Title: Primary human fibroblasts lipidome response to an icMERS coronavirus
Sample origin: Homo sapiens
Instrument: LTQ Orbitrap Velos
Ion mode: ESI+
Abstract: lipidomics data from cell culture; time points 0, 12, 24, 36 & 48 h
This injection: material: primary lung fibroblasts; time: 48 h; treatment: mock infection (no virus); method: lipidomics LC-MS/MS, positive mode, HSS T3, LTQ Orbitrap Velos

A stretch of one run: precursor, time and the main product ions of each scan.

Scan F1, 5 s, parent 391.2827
71.0385[109]
113.0805[303]
148.9515[1000]
166.1460[34]
166.9988[190]
261.1408[220]
279.1340[997]
307.1391[42]
330.8587[41]
346.9022[71]

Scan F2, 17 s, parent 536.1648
147.0660[86]
149.0454[541]
221.0844[85]
223.0645[95]
281.0517[1000]
299.0622[816]
341.0215[149]
344.9778[204]
359.0251[149]
415.0376[579]

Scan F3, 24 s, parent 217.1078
111.0878[161]
129.0094[160]
155.1025[793]
157.1964[68]
158.1531[282]
166.8813[83]
173.0294[822]
181.1582[60]
195.8360[61]
198.9917[1000]

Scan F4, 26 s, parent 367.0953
167.0847[90]
268.8395[123]
277.2066[92]
304.0417[124]
308.9824[1000]
326.8626[91]
329.0736[81]
330.9821[70]
340.1361[341]
349.1665[333]

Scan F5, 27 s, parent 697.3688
323.2731[1000]
340.1600[326]
385.2288[177]
491.0586[165]
511.5551[241]
635.0592[94]
672.0252[292]
679.1297[103]
680.4121[616]
688.8260[122]

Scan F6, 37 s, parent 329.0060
174.9821[154]
182.9424[108]
187.0153[169]
229.0795[118]
237.2231[116]
250.9955[659]
252.9941[1000]
255.2474[95]
269.1261[163]
311.0328[238]

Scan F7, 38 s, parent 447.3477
141.0944[358]
148.8965[173]
288.3182[104]
289.2422[405]
307.3226[79]
386.9813[79]
401.8358[77]
429.0845[250]
430.1058[145]
431.2388[1000]

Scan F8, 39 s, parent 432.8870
211.0287[262]
254.1704[173]
289.3294[167]
321.0181[456]
322.9395[538]
397.1652[246]
411.7015[252]
415.1553[1000]
416.3496[711]
424.3618[211]

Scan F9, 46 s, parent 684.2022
340.9927[541]
355.1848[275]
358.9258[107]
367.3776[126]
429.0765[1000]
502.0660[159]
651.2056[183]
666.0164[404]
667.6280[114]
673.2267[125]

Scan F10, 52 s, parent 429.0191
270.1784[150]
318.9797[466]
341.1194[1000]
359.0391[286]
369.1049[159]
371.0676[229]
402.0397[272]
410.3714[112]
411.1125[182]
413.1533[151]

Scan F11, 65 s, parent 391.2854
113.0490[306]
148.9601[996]
166.9478[223]
211.1510[24]
261.1581[199]
279.1185[1000]
307.2568[35]
329.1043[49]
331.1025[25]
373.2859[23]

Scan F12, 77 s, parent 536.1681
147.0669[96]
149.0453[498]
167.0559[114]
221.0843[128]
223.0614[94]
281.0519[915]
299.0624[1000]
344.9769[168]
359.0276[118]
415.0374[553]

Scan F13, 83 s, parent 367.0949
95.1313[24]
181.1007[29]
201.1530[30]
259.1961[34]
283.0665[37]
307.2018[95]
309.0237[1000]
324.1875[23]
340.0987[469]
349.2357[115]

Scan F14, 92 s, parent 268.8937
113.1189[81]
179.1295[90]
181.0617[93]
195.2419[107]
197.0879[75]
210.1714[169]
215.1324[109]
233.2818[62]
251.1765[1000]
252.1435[138]

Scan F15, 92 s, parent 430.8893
123.1463[89]
318.9452[466]
321.0274[1000]
341.3068[123]
342.2007[271]
343.1127[146]
373.0415[187]
400.0128[91]
404.8925[133]
413.2741[138]

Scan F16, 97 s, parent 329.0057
174.9923[56]
177.0785[126]
209.1682[69]
217.1560[61]
251.0304[692]
252.9836[1000]
255.1016[102]
269.1331[211]
271.1158[87]
311.0639[178]

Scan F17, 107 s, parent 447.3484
85.0825[258]
141.1342[468]
275.1739[73]
289.2508[1000]
307.2977[300]
329.1956[110]
383.0368[121]
429.0055[260]
430.2282[231]
431.2412[842]

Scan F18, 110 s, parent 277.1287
137.0404[184]
149.1039[511]
175.0589[182]
203.1692[1000]
217.1123[419]
231.1363[221]
234.0191[193]
242.2852[208]
259.1855[624]
260.0929[273]

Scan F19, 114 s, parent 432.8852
309.2815[69]
321.0133[374]
323.0083[374]
348.1021[80]
361.3049[79]
384.1869[88]
390.1521[81]
404.3854[120]
415.2646[1000]
416.3216[187]

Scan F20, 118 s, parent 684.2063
341.2756[113]
355.1674[72]
358.9796[36]
429.1959[1000]
445.4277[31]
555.9481[74]
589.2218[48]
666.8437[96]
667.9178[35]
673.2129[120]

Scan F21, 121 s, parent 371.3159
128.9927[445]
241.1363[313]
259.2599[693]
268.2510[1000]
286.9263[145]
310.9999[192]
327.0970[102]
353.0287[220]
354.1718[101]
355.1237[578]

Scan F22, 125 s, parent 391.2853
113.0824[344]
148.8941[1000]
166.9964[230]
261.1305[153]
279.1830[743]
313.2653[26]
372.8153[47]

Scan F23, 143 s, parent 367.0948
179.1517[48]
269.1272[49]
294.2366[67]
307.1653[140]
309.0583[1000]
317.2352[87]
323.0490[217]
340.1605[435]
349.1269[221]
350.2163[101]

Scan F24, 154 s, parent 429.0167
116.9503[217]
270.2411[230]
309.1743[200]
318.9899[672]
341.0544[1000]
359.0663[351]
368.9915[229]
370.9456[445]
402.0909[282]
411.3025[484]

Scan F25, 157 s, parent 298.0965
199.0692[316]
215.9943[1000]
216.8311[41]
238.0555[39]
252.1018[80]
253.1692[450]
253.8814[39]
257.0144[69]
280.3014[289]
281.1326[222]

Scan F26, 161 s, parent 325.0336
240.2723[78]
241.1697[225]
243.0809[123]
263.2756[78]
267.1389[137]
279.2742[250]
280.2370[148]
281.2876[106]
289.3010[92]
307.2534[1000]

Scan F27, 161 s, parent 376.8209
277.2054[126]
297.1286[669]
313.2109[222]
331.0095[185]
332.2443[211]
341.2088[196]
358.2917[389]
359.2950[1000]
360.2393[162]
368.1211[340]

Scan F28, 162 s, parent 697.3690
485.4885[141]
525.3076[165]
599.0333[167]
615.3680[136]
639.4255[205]
662.5206[158]
665.6634[261]
675.6718[189]
679.4472[562]
680.4803[1000]

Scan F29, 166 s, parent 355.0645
261.0477[1000]
262.0804[23]
308.1761[24]
309.2682[31]
311.1641[112]
319.1704[36]
323.1409[51]
325.1362[42]
337.1995[213]
338.3081[28]

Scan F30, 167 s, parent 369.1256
116.0240[28]
159.9934[277]
160.9923[225]
161.9755[1000]
208.0442[186]
209.0645[30]
210.0616[38]
234.0486[53]
337.1971[244]
351.2060[29]

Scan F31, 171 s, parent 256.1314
156.1387[121]
174.1492[1000]
256.1315[214]

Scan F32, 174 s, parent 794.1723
350.1535[135]
429.0763[1000]
588.1271[190]
707.0983[85]
716.3152[137]
718.6099[73]
719.5291[154]
720.3074[271]
749.5374[79]
776.6826[85]

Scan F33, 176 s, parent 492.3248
256.2285[54]
257.1431[72]
411.3029[58]
418.4271[38]
429.3921[92]
436.3982[33]
447.4146[129]
474.4686[301]
475.3700[1000]
483.9587[136]

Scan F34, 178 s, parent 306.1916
97.0645[70]
108.9918[34]
115.0756[98]
125.0615[39]
174.0389[1000]
195.1384[51]
260.1668[46]
260.2270[42]
280.0034[39]

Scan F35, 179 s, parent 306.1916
97.0700[164]
115.0646[321]
143.0886[212]
169.0742[243]
232.1439[739]
242.9428[670]
251.0578[201]
261.2169[358]
288.1236[1000]
289.1705[409]

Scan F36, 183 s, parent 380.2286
100.9951[99]
149.0278[121]
267.1969[107]
299.2703[99]
306.1694[239]
317.1532[269]
335.1984[211]
348.2958[132]
362.2456[1000]
363.2623[466]

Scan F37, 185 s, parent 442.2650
345.2908[92]
361.0449[67]
368.3542[279]
379.3222[424]
397.2983[399]
407.3293[101]
410.3437[87]
424.3145[1000]
425.3345[360]
433.6775[279]

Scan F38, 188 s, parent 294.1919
99.0809[126]
101.0450[469]
121.0336[178]
123.0403[474]
131.0482[75]
181.0633[318]
220.1238[317]
231.0607[1000]
276.1786[986]
277.1865[123]

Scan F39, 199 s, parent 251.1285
123.0804[22]
128.9538[535]
149.0602[610]
153.0700[44]
167.1074[31]
193.0838[125]
205.1229[904]
233.0358[32]
233.1179[634]
251.1256[1000]

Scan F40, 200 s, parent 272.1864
111.0439[217]
123.0420[211]
128.9535[1000]
129.9571[186]
167.1070[448]
174.1504[315]
197.0788[335]
198.0823[877]
255.1229[302]
272.1842[869]

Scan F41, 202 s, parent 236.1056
97.0887[108]
129.9574[5]
138.1283[19]
150.0320[15]
177.0556[13]
178.0633[210]
179.1075[7]
190.0640[7]
219.1028[230]
236.1055[1000]

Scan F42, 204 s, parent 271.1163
123.0419[236]
125.0213[75]
128.9538[854]
136.0613[64]
137.0584[162]
139.0728[55]
181.0830[46]
183.0637[44]
197.0790[767]
271.1157[1000]

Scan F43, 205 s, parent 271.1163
123.0820[179]
125.0824[94]
136.1069[71]
137.0184[339]
169.1007[38]
177.1190[27]
179.1108[36]
181.1517[63]
197.0486[1000]
253.1989[211]

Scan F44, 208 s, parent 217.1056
82.9949[300]
111.0826[116]
113.0923[139]
129.0416[91]
155.0528[535]
156.0137[242]
157.1543[232]
172.9535[275]
187.1024[151]
199.1282[1000]

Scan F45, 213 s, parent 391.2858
113.0690[361]
148.9349[1000]
167.1148[248]
193.1939[23]
261.1772[113]
279.1542[852]
287.1483[25]
292.9326[35]
373.2025[50]

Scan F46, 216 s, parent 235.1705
97.0587[102]
129.0848[41]
175.1049[79]
179.1662[721]
194.1567[130]
205.2101[106]
216.1295[45]
217.2270[970]
219.2118[1000]

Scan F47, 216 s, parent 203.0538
96.1004[18]
116.0536[25]
124.1479[18]
128.9538[99]
133.0102[19]
150.0409[45]
162.0353[78]
203.0532[1000]

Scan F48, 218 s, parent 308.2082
101.0316[387]
127.9743[538]
139.1764[259]
198.1646[126]
218.0505[147]
236.0929[171]
245.2227[439]
263.0080[845]
273.2763[201]
290.2619[1000]

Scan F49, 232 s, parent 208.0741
98.0738[67]
124.0386[32]
126.0157[400]
130.9978[29]
148.0723[26]
150.1136[23]
163.1296[39]
176.1488[20]
180.1317[1000]
190.2168[143]

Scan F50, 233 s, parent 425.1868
199.2478[89]
210.2536[130]
216.1980[40]
294.1357[40]
295.2815[44]
342.8749[42]
367.1295[1000]
407.4625[502]
408.3918[108]
417.3273[44]

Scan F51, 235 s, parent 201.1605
74.0095[627]
101.1006[171]
102.0472[152]
123.1030[173]
138.0652[430]
156.0756[418]
168.0864[270]
171.1067[189]
183.1534[1000]
184.0864[296]

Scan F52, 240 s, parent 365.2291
221.1910[253]
284.1856[193]
291.1872[182]
302.1817[524]
307.2363[328]
319.3304[176]
323.3094[242]
347.3162[1000]
348.3498[375]
356.2633[260]

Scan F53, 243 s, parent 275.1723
99.9637[52]
123.0760[51]
175.0155[71]
254.7131[59]
257.1379[134]
275.1712[1000]

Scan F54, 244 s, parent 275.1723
107.0444[90]
199.1180[141]
201.0515[159]
212.0620[130]
217.2753[97]
228.2671[94]
233.1466[257]
240.0829[480]
257.2558[609]
258.2566[1000]

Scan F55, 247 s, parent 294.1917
101.0599[403]
123.0811[612]
140.1436[1000]
221.8946[331]
236.1080[685]
249.7950[299]
267.7815[302]
279.9856[306]

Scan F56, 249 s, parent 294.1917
100.9578[315]
121.0791[157]
123.0896[429]
181.1320[221]
220.1788[230]
231.0513[1000]
236.1085[158]
249.2228[229]
276.2202[833]
277.2614[127]

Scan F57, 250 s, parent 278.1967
114.9622[30]
123.0777[28]
174.2041[78]
181.1322[232]
192.0941[69]
215.0412[1000]
233.1451[41]
243.0919[38]
260.1991[222]
261.0702[77]

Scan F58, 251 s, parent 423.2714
138.1253[215]
213.0932[246]
214.8413[273]
347.2555[1000]
360.3057[264]
363.1463[227]
365.1313[339]
405.3061[827]
406.2784[427]
414.8843[357]

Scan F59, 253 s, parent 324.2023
140.0938[809]
152.1247[743]
169.1143[307]
173.1140[833]
249.2733[317]
267.1605[804]
279.2169[382]
289.2519[538]
306.2802[1000]
307.2883[389]

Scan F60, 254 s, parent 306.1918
168.9773[746]
185.0990[249]
187.0487[881]
215.1871[314]
243.1447[533]
246.1132[198]
261.1509[596]
271.1433[339]
288.2989[493]
289.2179[1000]

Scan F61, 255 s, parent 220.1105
113.1288[48]
122.9975[81]
138.0757[1000]
159.0660[112]
162.0814[92]
163.1339[61]
178.1333[66]
178.9986[77]
202.2099[178]
203.0700[324]

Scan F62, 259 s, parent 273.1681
115.1085[69]
138.0612[234]
140.1277[109]
141.0368[122]
171.1405[80]
199.2376[171]
228.2442[106]
245.2460[79]
255.2295[807]
256.1161[1000]

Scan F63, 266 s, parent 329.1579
122.9779[98]
137.0106[176]
181.0710[169]
183.0545[197]
195.0319[92]
197.0379[370]
251.0389[90]
252.9500[147]
255.0776[1000]
269.1952[135]

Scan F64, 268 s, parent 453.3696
208.1664[47]
209.2119[37]
210.1450[657]
226.1159[219]
227.1714[329]
244.1606[235]
417.3991[82]
418.4461[41]
435.4163[1000]
436.3780[198]

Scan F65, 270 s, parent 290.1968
112.9997[191]
127.0657[416]
168.8665[208]
171.1470[408]
185.0240[308]
216.1943[240]
227.1613[1000]
245.1187[333]
272.2107[514]
273.2078[806]

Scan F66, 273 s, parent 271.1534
113.0465[154]
139.0117[609]
169.9793[328]
171.0262[222]
183.1680[245]
197.0807[747]
211.1672[164]
239.0991[961]
253.2661[1000]
254.1369[160]

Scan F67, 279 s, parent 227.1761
58.0778[245]
113.1381[57]
140.0793[55]
167.0409[149]
168.9922[419]
181.0942[144]
185.0499[95]
191.1047[158]
209.0687[1000]
210.0782[119]

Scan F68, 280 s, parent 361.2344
155.0435[540]
195.1964[873]
197.1530[919]
212.9740[589]
229.1082[993]
255.1239[624]
271.2006[503]
287.1959[925]
316.1861[692]
343.2992[1000]

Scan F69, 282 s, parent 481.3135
157.0425[490]
215.0735[292]
353.2743[180]
369.2822[697]
387.1529[822]
405.2488[1000]
423.2815[447]
436.3296[463]
437.3215[120]
463.2920[374]

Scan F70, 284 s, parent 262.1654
98.1150[510]
114.1046[584]
143.1076[624]
149.0603[1000]
168.0387[493]
186.8545[459]

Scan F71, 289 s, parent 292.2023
97.0405[90]
113.0306[207]
115.0830[116]
129.0756[84]
209.0787[260]
247.1383[1000]
256.1687[122]
257.2125[87]
274.1273[531]
275.0998[455]

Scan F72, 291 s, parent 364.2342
95.0707[132]
112.9890[429]
165.1694[102]
183.1537[105]
203.1919[104]
290.3355[354]
301.2533[222]
319.2743[202]
346.2189[1000]
347.2761[164]

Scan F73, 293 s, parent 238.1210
98.0964[134]
156.1387[1000]
180.0790[170]
238.1210[499]

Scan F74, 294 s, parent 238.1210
156.0743[1000]
156.9385[25]
180.0196[213]
182.1107[22]
196.1631[24]
220.1601[155]

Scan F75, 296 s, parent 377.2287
256.1668[426]
296.1351[521]
314.2274[1000]
319.3262[220]
331.6580[335]
332.3222[567]
341.2621[252]
342.1804[333]
359.2423[843]
360.2353[224]

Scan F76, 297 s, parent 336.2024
95.1027[135]
97.0567[188]
101.0319[121]
115.0922[125]
123.1631[282]
141.0742[274]
147.0360[118]
273.2703[1000]
318.3762[838]
319.3390[117]

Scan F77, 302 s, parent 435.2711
322.9460[435]
334.2633[192]
351.1719[449]
372.2292[444]
375.2061[175]
377.2350[470]
389.3758[618]
390.3014[601]
399.4420[182]
417.3926[1000]

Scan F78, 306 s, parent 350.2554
95.0750[203]
157.0839[150]
220.2137[132]
234.2328[126]
276.2328[331]
287.2828[410]
292.2885[498]
305.3200[276]
332.2646[1000]
333.3504[178]

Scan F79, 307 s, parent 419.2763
253.2125[262]
255.0566[377]
265.2898[267]
275.1235[562]
345.2566[406]
359.1497[290]
363.2892[422]
374.1928[389]
401.2472[1000]
402.3154[269]

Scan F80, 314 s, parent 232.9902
134.9709[246]
149.0566[117]
171.0337[331]
173.1390[146]
187.1593[766]
189.0343[241]
191.1497[197]
205.0834[1000]
215.1542[984]
216.0962[140]

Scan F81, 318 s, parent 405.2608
213.0964[189]
285.1292[206]
304.1874[525]
331.2527[196]
342.2800[560]
346.1777[193]
360.3105[294]
369.2499[209]
387.2474[1000]
388.3163[231]

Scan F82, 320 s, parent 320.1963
99.0774[706]
115.0037[395]
125.0742[350]
139.0889[386]
143.1408[271]
157.1306[442]
163.0614[387]
237.1842[267]
302.2427[1000]
303.1526[922]

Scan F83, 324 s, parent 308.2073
99.0612[43]
101.0007[174]
250.0867[96]
263.3192[45]
264.1631[43]
272.2092[131]
273.1835[63]
276.2140[54]
290.2078[372]
291.1342[1000]

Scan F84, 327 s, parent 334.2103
100.9846[125]
113.0754[207]
171.0499[135]
251.1321[165]
260.1570[163]
271.1674[223]
288.1624[127]
289.1606[292]
316.1990[1000]
317.1479[237]

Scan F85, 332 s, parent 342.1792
225.1785[153]
228.1344[155]
279.1309[201]
286.1797[190]
296.3144[229]
297.2562[1000]
298.2015[147]
307.1911[292]
324.2579[429]
325.2882[591]

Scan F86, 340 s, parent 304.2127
106.1364[325]
113.0594[1000]
133.8635[331]
211.1343[578]
215.9350[341]
231.9962[380]
236.0022[360]
242.7346[331]
254.9205[381]
255.0620[371]

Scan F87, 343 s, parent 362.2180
151.1490[91]
207.1774[89]
221.2449[88]
255.1379[86]
273.1791[90]
299.1974[118]
307.1034[90]
317.2405[229]
344.2091[1000]
345.1570[416]

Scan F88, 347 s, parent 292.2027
164.1436[91]
209.0909[751]
210.2354[85]
218.1516[113]
232.1654[96]
247.2319[352]
249.1962[86]
262.1984[397]
274.1935[1000]
275.1475[348]

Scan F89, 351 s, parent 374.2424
113.0148[149]
146.0923[167]
255.1814[158]
291.1732[427]
292.1417[165]
311.1700[1000]
329.2844[451]
339.1581[207]
356.2405[606]
357.2360[646]

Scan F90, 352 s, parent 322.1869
99.0433[230]
171.0644[178]
188.1623[190]
238.1057[194]
273.1899[292]
277.1732[1000]
290.1870[172]
303.2859[335]
304.2270[734]
305.2249[634]

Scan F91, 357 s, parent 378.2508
277.1545[50]
286.1543[21]
292.2025[377]
304.2009[46]
330.2252[20]
332.2331[69]
360.2286[1000]

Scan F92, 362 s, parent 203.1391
74.0465[1000]
112.1138[99]
113.0473[71]
123.1387[65]
145.1386[47]
155.1013[987]
161.0759[119]
170.0814[134]
175.2060[108]
185.1488[120]

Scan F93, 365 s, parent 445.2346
255.1028[121]
269.1247[63]
313.1508[106]
329.2284[205]
371.2787[130]
387.2589[109]
427.2404[175]
428.2537[86]
429.0989[1000]
436.8846[59]

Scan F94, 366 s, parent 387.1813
97.0314[38]
104.9883[1000]
118.9417[64]
126.9392[136]
144.9775[42]
233.0197[58]
263.0293[162]
265.0575[109]
281.0454[472]
369.1580[52]

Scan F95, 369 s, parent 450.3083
169.0902[40]
285.1398[39]
387.2963[135]
390.2887[51]
391.4495[39]
392.3570[284]
393.1592[250]
394.1418[1000]
405.2976[49]
432.4571[70]

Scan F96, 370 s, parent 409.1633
292.2328[553]
293.2493[294]
332.2853[128]
333.3559[72]
360.2951[79]
361.2770[50]
363.4308[46]
364.3391[79]
391.3676[109]
392.2898[1000]

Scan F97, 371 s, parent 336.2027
98.9934[98]
155.1390[94]
169.1345[82]
234.1794[112]
252.1656[495]
285.1050[140]
291.2394[103]
308.2705[187]
318.1793[1000]
319.0862[224]

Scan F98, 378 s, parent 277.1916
149.1521[152]
203.0388[261]
205.1266[282]
217.0474[135]
219.1455[154]
221.1097[282]
231.1689[126]
235.2011[223]
249.1967[99]
259.1499[1000]

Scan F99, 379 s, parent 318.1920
83.0763[209]
95.0038[248]
99.0302[251]
111.0499[318]
113.0233[879]
152.9856[232]
167.0508[199]
171.1206[332]
255.0923[202]
301.2263[1000]

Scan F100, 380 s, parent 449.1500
283.0701[250]
284.1261[273]
344.2181[223]
361.3163[106]
362.2857[322]
386.3521[441]
393.0611[1000]
404.2537[440]
431.2904[341]
432.3402[173]

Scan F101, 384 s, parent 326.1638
219.0528[604]
243.1343[376]
266.0756[172]
267.2278[180]
280.0867[144]
281.2549[645]
294.0906[354]
298.2918[185]
308.1914[1000]
309.2282[823]

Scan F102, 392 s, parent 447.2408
181.0239[1000]
216.1237[103]
232.1187[44]
254.9935[29]
289.1052[950]
311.0857[37]
315.3551[31]
348.2276[40]
402.2398[262]
447.2382[57]

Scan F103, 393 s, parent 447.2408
141.0440[84]
181.0679[158]
289.0863[1000]
360.2930[71]
387.2286[145]
388.2199[200]
389.3475[109]
402.3254[338]
429.3865[182]
431.2275[293]

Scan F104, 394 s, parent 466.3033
239.2029[97]
389.3573[91]
408.3702[506]
409.4019[101]
419.3186[1000]
420.3171[159]
421.4112[566]
447.6783[90]
448.3763[761]
449.3506[327]

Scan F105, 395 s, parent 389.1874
105.0699[1000]
106.0732[583]
107.0765[130]
243.1510[36]
271.1476[35]
333.1929[320]

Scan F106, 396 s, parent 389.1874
104.9971[1000]
106.0086[756]
106.9908[179]
126.9576[198]
264.1047[138]
265.0926[182]
282.0759[330]
283.0967[543]
333.1888[439]
371.1866[135]

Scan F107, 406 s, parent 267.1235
104.9951[310]
118.9403[90]
120.9946[849]
128.9784[195]
137.0659[54]
146.9755[317]
209.0916[77]
211.0870[85]
231.0973[70]
249.0844[1000]

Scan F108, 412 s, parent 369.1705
104.9944[1000]
111.0707[46]
119.0565[73]
185.1589[44]
203.1563[38]
233.1309[114]
249.0733[171]
263.1454[59]
309.3101[113]
351.2695[117]

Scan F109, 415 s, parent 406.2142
140.1439[61]
206.1176[80]
212.1188[77]
304.1661[404]
322.1777[266]
360.2309[125]
361.1279[633]
361.2318[1000]
378.3343[435]
388.2216[63]

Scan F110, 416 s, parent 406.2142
276.2751[63]
304.1940[425]
322.1779[92]
343.3017[50]
348.7804[58]
360.2949[168]
361.2715[1000]
362.2639[105]
388.3053[291]
389.2921[521]

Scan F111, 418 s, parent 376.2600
292.2308[117]
293.2247[882]
295.2971[103]
302.2265[382]
313.2618[305]
320.2189[134]
331.2650[77]
357.3206[68]
358.3536[1000]
359.3936[159]

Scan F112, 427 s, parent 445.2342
329.2486[80]
330.1526[88]
359.1345[86]
371.2229[112]
377.4336[86]
398.4832[156]
409.3490[144]
427.3324[229]
429.0843[1000]
436.8470[143]

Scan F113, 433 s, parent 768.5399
376.4468[821]
380.2334[387]
393.4577[374]
398.4224[538]
409.3840[415]
421.1913[445]
512.3667[487]
648.7874[603]
750.3238[602]
751.4559[1000]

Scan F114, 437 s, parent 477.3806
102.0388[1000]
376.4104[144]
377.2966[112]

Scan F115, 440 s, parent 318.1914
99.0439[41]
113.0597[1000]
180.8834[48]
300.1744[59]

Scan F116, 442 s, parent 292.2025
195.1975[43]
209.0838[1000]
210.1156[236]
218.1975[74]
219.0751[92]
248.2450[51]
249.1590[39]
264.3197[61]
274.2282[433]
275.2629[259]

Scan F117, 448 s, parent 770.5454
378.2490[567]
394.4315[610]
487.1740[560]
536.0710[619]
570.4527[1000]
648.6675[630]
685.9424[735]
718.1092[494]
747.4248[425]
761.9926[394]

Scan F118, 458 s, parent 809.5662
434.3234[1000]
484.2780[288]
513.5215[448]
712.8918[483]
722.3577[313]
736.3804[818]
749.6951[425]
750.9358[457]
791.6565[852]
792.7689[460]
